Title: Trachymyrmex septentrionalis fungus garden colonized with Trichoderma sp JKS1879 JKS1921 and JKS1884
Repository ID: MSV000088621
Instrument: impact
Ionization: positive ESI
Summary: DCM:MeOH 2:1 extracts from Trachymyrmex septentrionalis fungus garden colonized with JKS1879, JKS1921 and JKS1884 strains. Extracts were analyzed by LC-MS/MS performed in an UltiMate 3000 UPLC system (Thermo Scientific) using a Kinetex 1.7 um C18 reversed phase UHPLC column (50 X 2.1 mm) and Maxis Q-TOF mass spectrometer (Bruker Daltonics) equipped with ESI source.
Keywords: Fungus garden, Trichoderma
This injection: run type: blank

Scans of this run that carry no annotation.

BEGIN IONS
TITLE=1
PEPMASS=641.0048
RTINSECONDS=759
230.899 9
246.914 11
248.900 9
310.820 9
413.968 14
456.886 9
457.213 16
465.877 11
467.914 11
483.293 10
489.917 11
509.316 8
536.099 9
540.020 8
544.635 9
545.765 9
582.025 10
590.220 9
593.921 12
602.018 100
603.025 31
622.030 19
641.002 11
END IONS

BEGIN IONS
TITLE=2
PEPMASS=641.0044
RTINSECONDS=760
142.992 7
281.874 7
287.924 7
291.996 7
336.847 8
344.878 13
354.861 8
385.222 8
391.868 8
412.329 8
456.743 8
466.753 8
472.986 7
478.572 8
486.841 9
487.174 8
538.004 7
540.005 15
559.693 7
560.735 7
563.942 10
569.942 14
582.022 8
602.030 100
603.036 28
620.991 7
621.988 9
622.037 7
END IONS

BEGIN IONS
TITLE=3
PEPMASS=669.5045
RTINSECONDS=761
253.951 2
265.940 2
266.910 2
297.898 2
345.385 2
350.949 2
367.999 2
448.895 2
477.968 4
521.004 2
540.002 3
541.888 2
572.688 2
582.038 2
583.245 2
585.355 3
602.026 11
603.028 2
616.724 2
618.468 2
621.660 2
622.030 100
623.027 18
624.029 8
638.733 2
641.493 2
642.000 2
648.475 2
END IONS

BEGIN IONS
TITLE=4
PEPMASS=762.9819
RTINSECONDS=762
138.057 7
141.076 7
331.948 7
345.976 8
393.972 7
414.958 8
435.994 7
439.990 13
455.990 7
457.982 10
540.008 14
541.008 8
595.971 6
602.020 62
622.029 22
623.041 6
677.965 85
678.990 10
693.953 18
694.978 15
695.968 100
696.987 14
697.992 7
705.981 24
720.963 15
721.951 31
739.972 32
740.963 8
END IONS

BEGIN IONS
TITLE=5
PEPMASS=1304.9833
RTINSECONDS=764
289.193 6
314.867 5
320.969 5
336.025 5
622.028 36
644.008 12
662.211 5
683.950 21
701.967 100
702.972 11
703.962 34
711.989 9
752.693 7
777.301 8
829.908 5
840.154 5
856.224 5
863.113 6
964.784 7
978.480 5
1174.999 5
1304.972 37
END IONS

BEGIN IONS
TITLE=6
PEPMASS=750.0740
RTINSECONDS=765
126.030 6
127.082 6
129.056 100
132.987 7
148.979 8
344.975 6
458.782 5
477.995 8
516.896 6
528.817 8
539.999 9
585.699 6
602.021 19
603.020 7
609.983 8
622.023 28
623.034 6
643.589 7
644.002 7
644.031 9
662.430 6
692.851 6
705.983 23
708.024 5
709.932 12
711.933 8
729.940 9
747.947 8
END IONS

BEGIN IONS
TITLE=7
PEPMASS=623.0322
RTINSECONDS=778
269.938 5
287.947 5
289.944 8
290.927 5
291.939 4
329.957 4
331.954 12
333.950 4
351.960 9
353.954 5
373.963 4
393.970 24
395.966 4
413.976 16
415.971 15
455.987 21
457.983 6
475.992 24
477.989 40
478.987 5
540.006 100
541.010 12
558.016 32
559.021 5
623.033 92
END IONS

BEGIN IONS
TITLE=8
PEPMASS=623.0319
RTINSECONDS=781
245.938 4
269.938 5
287.948 4
289.943 8
290.927 5
291.939 5
329.957 4
331.952 11
333.950 5
349.965 3
351.960 10
353.957 5
373.964 5
393.970 26
395.965 4
411.980 3
413.976 16
415.972 13
455.987 20
457.984 6
475.993 23
477.989 38
478.989 5
540.006 100
541.008 12
558.017 33
559.022 4
623.033 94
END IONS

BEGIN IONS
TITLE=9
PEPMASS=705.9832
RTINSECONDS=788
510.801 5
536.784 6
538.005 7
540.006 8
584.755 7
602.015 16
603.014 5
622.034 15
623.014 6
643.515 6
644.013 100
645.013 12
705.979 37
END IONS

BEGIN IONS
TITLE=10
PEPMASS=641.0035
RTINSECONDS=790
282.071 8
338.981 8
384.167 8
422.002 9
436.006 7
455.995 7
461.738 9
463.776 6
474.729 8
496.988 7
570.089 9
582.022 9
588.879 10
601.967 7
602.022 100
603.036 23
638.002 7
END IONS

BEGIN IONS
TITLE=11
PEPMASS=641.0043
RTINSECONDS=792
234.068 8
309.950 8
318.892 8
451.063 9
517.998 12
538.004 9
540.012 10
551.914 8
563.017 10
582.015 12
593.736 11
595.407 10
600.791 9
601.965 9
602.027 100
603.025 22
END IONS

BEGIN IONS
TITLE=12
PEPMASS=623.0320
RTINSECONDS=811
125.996 4
269.938 5
274.933 3
287.949 4
289.944 7
290.927 4
291.940 4
329.958 4
331.954 11
333.949 4
351.958 8
353.954 5
373.964 5
393.970 23
395.967 4
413.976 14
415.971 14
455.987 20
457.984 6
475.993 23
477.989 41
478.990 5
540.006 100
541.010 12
558.017 34
559.018 4
623.033 92
END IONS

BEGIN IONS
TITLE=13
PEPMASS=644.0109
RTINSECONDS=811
244.231 6
266.964 6
311.952 6
455.962 7
517.992 5
582.014 12
582.922 5
602.017 46
635.725 5
640.991 5
644.013 100
END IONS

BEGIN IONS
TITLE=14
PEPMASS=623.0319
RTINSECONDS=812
269.938 5
274.932 3
287.949 5
289.944 7
290.928 4
291.940 5
329.959 4
331.954 14
333.950 5
349.964 3
351.960 9
353.956 5
373.965 4
391.974 3
393.970 26
395.967 5
413.976 17
415.972 15
455.988 20
457.984 7
475.994 24
477.990 41
478.987 5
540.006 100
541.008 13
558.017 37
559.021 4
623.032 93
END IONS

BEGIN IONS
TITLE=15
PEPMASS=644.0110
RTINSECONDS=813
173.077 5
238.943 6
268.984 6
318.994 6
353.002 5
356.837 7
356.956 6
404.881 6
416.216 8
455.962 6
518.001 12
599.966 6
601.948 7
602.014 26
603.019 10
637.972 9
638.980 5
639.968 5
644.013 100
END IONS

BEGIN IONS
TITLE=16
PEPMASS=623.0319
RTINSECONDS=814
125.996 4
269.937 4
287.949 4
289.943 7
290.927 4
291.939 4
311.948 4
329.957 4
331.954 13
333.949 3
351.960 9
353.956 6
373.964 4
391.975 4
393.970 22
395.964 4
413.976 16
415.972 15
455.987 19
457.984 8
475.994 24
477.990 37
478.986 5
540.006 100
541.011 11
558.018 36
559.020 5
623.032 93
END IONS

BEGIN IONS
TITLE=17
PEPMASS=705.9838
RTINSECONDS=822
332.064 8
457.046 6
472.801 11
496.704 6
518.010 7
518.969 7
602.025 34
603.016 8
622.030 19
644.014 100
645.944 6
646.011 6
685.974 12
705.979 42
END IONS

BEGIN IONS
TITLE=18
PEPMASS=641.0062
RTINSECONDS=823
239.120 7
296.887 8
321.294 7
407.096 7
411.991 7
538.013 7
561.997 8
601.968 14
602.028 100
619.964 7
641.002 10
END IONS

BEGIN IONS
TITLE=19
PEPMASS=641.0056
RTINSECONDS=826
220.033 8
252.933 8
262.912 7
290.988 9
323.108 8
348.970 7
373.963 7
381.032 7
385.056 7
432.871 10
468.891 7
495.040 9
582.015 30
602.024 100
603.022 24
641.012 30
END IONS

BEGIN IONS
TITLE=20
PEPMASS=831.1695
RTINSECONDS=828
168.946 4
209.075 5
210.148 100
211.152 14
230.993 5
247.084 7
376.973 5
514.911 6
622.036 8
644.018 15
677.982 5
685.003 5
695.951 5
END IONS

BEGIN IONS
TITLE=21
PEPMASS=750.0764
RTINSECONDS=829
127.051 6
129.031 5
129.056 100
130.063 5
188.058 8
225.043 5
354.958 5
362.007 5
386.958 5
396.030 6
468.913 6
479.017 4
520.000 9
531.785 5
540.011 5
580.109 5
602.022 17
608.786 5
622.008 10
624.027 6
685.098 5
705.980 15
729.906 5
END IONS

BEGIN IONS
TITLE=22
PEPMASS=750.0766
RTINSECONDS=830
125.030 4
127.096 6
129.057 100
130.056 5
182.036 5
273.004 5
294.859 6
349.969 7
352.170 5
390.961 5
429.861 6
430.996 5
464.923 6
496.958 5
540.002 8
540.035 7
556.965 4
602.036 7
622.034 16
705.975 16
706.030 5
706.987 11
709.930 7
723.992 5
729.949 10
END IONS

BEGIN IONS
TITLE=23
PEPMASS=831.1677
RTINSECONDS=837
149.025 5
208.067 6
210.147 100
211.058 6
359.079 7
426.007 5
456.879 7
513.192 5
622.029 12
644.003 7
644.040 10
658.097 6
695.958 6
698.037 7
731.947 5
829.054 8
END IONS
